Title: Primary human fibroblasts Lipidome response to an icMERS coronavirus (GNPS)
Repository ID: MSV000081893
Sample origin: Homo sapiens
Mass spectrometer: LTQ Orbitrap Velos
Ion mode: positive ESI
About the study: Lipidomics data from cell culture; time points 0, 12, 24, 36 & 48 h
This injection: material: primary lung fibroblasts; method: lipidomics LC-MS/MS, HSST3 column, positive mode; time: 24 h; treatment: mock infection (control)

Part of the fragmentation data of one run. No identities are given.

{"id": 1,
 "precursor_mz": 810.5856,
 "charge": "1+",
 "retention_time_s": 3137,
 "msms": [[124.9996, 4], [184.0730, 100], [185.0766, 23], [186.0773, 11], [207.9975, 2], [262.0497, 2]]}

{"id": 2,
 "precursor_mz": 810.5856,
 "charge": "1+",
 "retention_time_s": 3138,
 "msms": [[183.9865, 100], [184.9879, 28], [186.0237, 12], [207.9179, 4], [262.0058, 6], [603.6748, 4], [625.5746, 29], [669.7028, 3], [712.6604, 3], [723.6274, 4], [751.6296, 5], [792.7354, 2], [793.6204, 6]]}

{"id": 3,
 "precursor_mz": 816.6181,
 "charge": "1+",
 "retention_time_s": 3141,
 "msms": [[183.9853, 9], [629.6155, 15], [630.6511, 18], [631.6254, 100], [633.5829, 5], [675.6704, 3], [757.5671, 23], [758.6912, 2], [798.6724, 5], [799.6667, 4]]}

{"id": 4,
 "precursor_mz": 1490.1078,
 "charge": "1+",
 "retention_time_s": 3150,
 "msms": [[732.6186, 95], [733.4705, 5], [746.6352, 14], [758.0219, 6], [758.6730, 100], [759.7065, 5], [772.6333, 15], [915.7458, 6], [941.7389, 6], [1431.1824, 6]]}

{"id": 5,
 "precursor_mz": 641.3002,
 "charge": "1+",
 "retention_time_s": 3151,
 "msms": [[249.2181, 4], [267.2254, 70], [340.0141, 30], [368.3835, 3], [622.8091, 6], [624.2612, 100]]}

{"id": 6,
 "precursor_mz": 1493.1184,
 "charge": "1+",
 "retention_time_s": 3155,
 "msms": [[732.6720, 56], [733.6952, 99], [734.6719, 60], [735.6533, 11], [747.6909, 15], [748.6798, 7], [758.6874, 50], [759.6843, 100], [760.6675, 72], [761.6899, 16], [772.7056, 7], [773.7032, 13], [774.7917, 11], [1433.2404, 10]]}

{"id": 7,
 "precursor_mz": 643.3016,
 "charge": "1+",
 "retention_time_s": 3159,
 "msms": [[249.2966, 5], [267.2202, 45], [269.3040, 17], [340.1167, 8], [341.1208, 6], [342.0520, 24], [624.2858, 4], [625.5596, 28], [626.3430, 100]]}

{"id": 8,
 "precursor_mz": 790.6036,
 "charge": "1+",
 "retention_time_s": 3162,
 "msms": [[124.9997, 3], [184.0727, 100], [227.1999, 13], [262.2523, 2], [309.2776, 11], [605.5433, 4], [649.5181, 3]]}

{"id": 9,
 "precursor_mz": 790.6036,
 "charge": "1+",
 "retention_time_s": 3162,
 "msms": [[184.1121, 21], [227.2363, 8], [309.3160, 11], [604.6711, 5], [605.6840, 62], [606.7784, 3], [610.6882, 7], [649.6345, 67], [732.0068, 6], [732.6996, 100], [733.9717, 2]]}

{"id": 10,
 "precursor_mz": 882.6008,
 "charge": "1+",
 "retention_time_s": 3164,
 "msms": [[184.0363, 57], [308.2138, 16], [311.3198, 22], [504.5199, 5], [600.5356, 6], [625.6725, 13], [626.6275, 28], [627.6458, 100], [699.6980, 5], [765.7562, 10], [822.7058, 20], [823.6682, 12], [850.6010, 5], [864.8468, 21]]}

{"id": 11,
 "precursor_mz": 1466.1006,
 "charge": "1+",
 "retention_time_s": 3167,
 "msms": [[706.7036, 5], [707.6967, 4], [732.7217, 81], [733.6897, 100], [734.6633, 28], [746.7242, 11], [747.6981, 15], [748.6971, 4], [758.6802, 4], [759.7014, 7], [915.7633, 5], [916.7924, 6], [1406.2676, 4], [1407.2059, 3]]}

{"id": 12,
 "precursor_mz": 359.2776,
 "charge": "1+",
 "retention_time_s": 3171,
 "msms": [[89.0245, 12], [107.1181, 10], [134.9723, 89], [191.2254, 20], [215.2019, 5], [245.1764, 5], [247.1565, 100], [261.3156, 5], [299.3293, 5], [301.2528, 6], [303.2272, 23], [323.3615, 5], [341.3752, 25], [342.3599, 15]]}

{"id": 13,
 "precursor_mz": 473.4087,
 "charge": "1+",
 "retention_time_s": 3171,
 "msms": [[132.0777, 55], [135.0142, 41], [136.0256, 11], [136.9943, 11], [201.1451, 3], [248.1883, 22], [249.1490, 17], [342.4109, 100], [343.2321, 3], [359.3433, 17], [360.3461, 57], [361.3048, 94], [417.3073, 24], [455.4483, 11]]}

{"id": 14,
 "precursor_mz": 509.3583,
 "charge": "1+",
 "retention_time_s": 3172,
 "msms": [[165.1251, 6], [239.2979, 6], [257.2224, 5], [267.2916, 8], [340.3888, 6], [397.2760, 12], [437.4516, 10], [449.4597, 15], [450.5512, 7], [452.5227, 30], [453.3006, 52], [473.3274, 11], [491.5109, 100], [492.5993, 13]]}

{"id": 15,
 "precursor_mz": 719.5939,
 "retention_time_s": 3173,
 "msms": [[184.0857, 100], [185.0797, 26], [186.0715, 10], [578.7281, 2], [700.8579, 3], [701.7551, 15]]}

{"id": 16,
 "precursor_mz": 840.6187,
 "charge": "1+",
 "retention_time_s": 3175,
 "msms": [[653.7902, 5], [655.0461, 14], [655.7233, 100], [699.6375, 29], [780.7531, 3], [781.9432, 2], [782.6677, 14], [822.8577, 4]]}

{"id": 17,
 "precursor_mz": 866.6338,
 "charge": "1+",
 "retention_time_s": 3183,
 "msms": [[115.1171, 3], [135.0910, 4], [184.0725, 27], [185.0763, 4], [233.0677, 100], [383.2564, 4], [490.5891, 4], [521.0528, 4], [580.4575, 4], [599.3318, 4], [687.5620, 4], [768.0345, 4], [855.3261, 3], [861.0906, 4]]}

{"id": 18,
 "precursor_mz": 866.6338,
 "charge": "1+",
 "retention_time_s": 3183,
 "msms": [[233.0475, 43], [483.5238, 11], [557.5012, 12], [599.6860, 16], [681.6599, 10], [682.7010, 100], [726.7472, 11], [735.7217, 11], [736.7269, 11], [782.8344, 11], [809.6975, 51], [835.7161, 85], [849.8442, 17], [850.8169, 14]]}

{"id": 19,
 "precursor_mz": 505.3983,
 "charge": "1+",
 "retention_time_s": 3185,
 "msms": [[123.0961, 4], [137.0766, 4], [253.2556, 4], [281.2166, 7], [283.1276, 4], [307.2496, 4], [447.4479, 10], [449.3867, 33], [459.5454, 8], [469.4705, 11], [477.6638, 7], [487.4837, 100], [488.4465, 11], [497.0692, 5]]}

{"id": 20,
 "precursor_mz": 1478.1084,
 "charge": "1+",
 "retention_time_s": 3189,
 "msms": [[720.6140, 84], [732.6937, 9], [734.6608, 10], [746.6637, 7], [758.6389, 100], [759.6511, 5], [760.7166, 2], [772.6904, 13], [903.7408, 5], [941.8811, 7], [942.7943, 2], [943.7930, 2], [1419.1807, 6]]}

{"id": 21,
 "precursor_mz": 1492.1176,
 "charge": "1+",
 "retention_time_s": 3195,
 "msms": [[732.6915, 76], [733.6910, 91], [734.6700, 20], [746.6957, 12], [747.7162, 13], [758.7079, 80], [759.6923, 100], [760.6962, 31], [772.6617, 11], [773.6993, 15], [916.7913, 6], [942.7952, 5], [1432.1881, 8], [1433.2145, 6]]}

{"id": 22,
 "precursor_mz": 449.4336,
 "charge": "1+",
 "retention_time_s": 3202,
 "msms": [[225.1950, 18], [239.2400, 21], [253.2417, 17], [267.2590, 25], [281.2848, 30], [295.2782, 26], [309.3288, 33], [323.3185, 32], [337.3398, 22], [351.3770, 19], [365.3694, 29], [379.3704, 17], [403.4755, 20], [431.4857, 100]]}

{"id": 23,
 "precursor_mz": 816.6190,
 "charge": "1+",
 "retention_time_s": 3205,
 "msms": [[183.9743, 10], [629.6842, 8], [630.7057, 12], [631.6331, 100], [632.5208, 4], [674.6698, 2], [675.6810, 28], [718.6575, 2], [757.6666, 4], [758.6198, 18]]}

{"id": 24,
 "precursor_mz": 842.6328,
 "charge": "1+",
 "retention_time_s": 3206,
 "msms": [[124.9998, 3], [146.9819, 3], [184.0728, 100], [185.0765, 3], [480.0580, 2], [657.5705, 11], [659.4971, 11]]}

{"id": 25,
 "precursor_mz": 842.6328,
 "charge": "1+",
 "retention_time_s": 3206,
 "msms": [[184.0818, 3], [655.6189, 10], [656.6846, 14], [657.6544, 100], [658.5762, 2], [659.6562, 3], [783.6555, 12], [784.7216, 4], [824.7714, 3]]}

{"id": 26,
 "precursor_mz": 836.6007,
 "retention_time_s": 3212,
 "msms": [[184.0751, 100], [185.0361, 24], [186.0128, 9], [262.1163, 2], [625.6818, 3], [651.6644, 14], [678.6600, 2], [738.7448, 3], [749.6609, 3]]}

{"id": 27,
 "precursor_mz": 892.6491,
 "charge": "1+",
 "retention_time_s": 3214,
 "msms": [[92.9254, 5], [184.0726, 100], [185.0759, 15], [224.8289, 6], [233.0674, 14], [254.3147, 5], [472.6820, 6], [583.7814, 5], [589.5190, 19], [637.5173, 14], [684.4594, 7], [746.0092, 6]]}

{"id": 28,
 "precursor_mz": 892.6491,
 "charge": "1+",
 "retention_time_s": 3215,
 "msms": [[589.5699, 17], [603.6584, 8], [637.6196, 60], [707.7111, 25], [747.7161, 9], [759.5907, 9], [760.6765, 55], [761.7290, 100], [771.5990, 11], [808.7202, 16], [834.7693, 28], [860.6240, 34], [874.7062, 46], [875.9341, 11]]}

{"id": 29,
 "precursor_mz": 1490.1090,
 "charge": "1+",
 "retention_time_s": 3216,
 "msms": [[706.6175, 4], [732.6533, 95], [733.6522, 46], [746.6721, 13], [747.6655, 6], [758.6618, 100], [759.6707, 46], [772.6662, 15], [773.7086, 6], [784.6908, 6], [915.7869, 4], [941.7275, 5], [1431.2509, 4], [1432.2399, 6]]}

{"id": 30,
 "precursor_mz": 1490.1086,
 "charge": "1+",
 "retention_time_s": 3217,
 "msms": [[706.6672, 5], [732.6427, 89], [733.5357, 2], [746.6796, 11], [758.6505, 100], [759.6023, 3], [772.6882, 12], [784.7667, 8], [915.6124, 5], [941.7872, 5], [1431.2268, 7]]}
